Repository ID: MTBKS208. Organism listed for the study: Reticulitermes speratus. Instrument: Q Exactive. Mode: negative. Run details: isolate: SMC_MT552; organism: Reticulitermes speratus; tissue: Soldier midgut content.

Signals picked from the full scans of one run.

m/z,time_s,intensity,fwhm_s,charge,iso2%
371.8494,775,1.4e4,54,-,-
542.8210,776,1.4e4,12,-,-
417.2855,776,1.3e4,14,-,-
502.8580,778,1.7e4,19,-,-
324.9240,778,1.5e4,11,-,-
487.8109,778,1.3e4,13,-,-
539.8225,778,1.3e4,21,-,-
296.9975,779,1.8e4,145,-,-
430.9219,779,1.5e4,20,-,-
573.7894,779,1.4e4,11,-,-
277.1445,781,1.8e4,136,-,-
244.9852,781,1.4e4,37,-,-
446.9054,783,1.9e4,82,-,-
418.8610,783,1.7e4,10,-,-
550.7780,783,1.4e4,8,-,-
456.7876,784,1.9e4,9,-,-
277.8767,784,1.6e4,44,-,-
585.8196,784,1.4e4,21,-,-
421.8417,786,2.1e4,20,-,-
265.8507,786,1.8e4,41,-,-
305.9174,786,1.4e4,25,-,-
459.8052,786,1.3e4,19,-,-
521.2135,787,2.3e4,182,-,-
307.9371,787,1.9e4,91,-,-
533.8074,787,1.8e4,26,-,-
443.8652,787,1.3e4,27,-,-
452.2779,789,3.5e4,12,-,-
315.8929,789,2.3e4,57,-,-
388.8411,789,1.7e4,46,-,-
294.9541,789,1.5e4,42,-,-
438.8935,789,1.5e4,16,-,-
486.7883,789,1.5e4,12,-,-
344.8769,789,1.3e4,22,-,-
521.8102,790,2.0e4,165,-,-
300.9620,790,1.7e4,22,-,-
237.9073,790,1.6e4,15,-,-
232.9143,792,1.7e4,179,-,-
461.8044,792,1.6e4,16,-,-
250.9075,792,1.4e4,65,-,-
465.8192,792,1.3e4,13,-,-
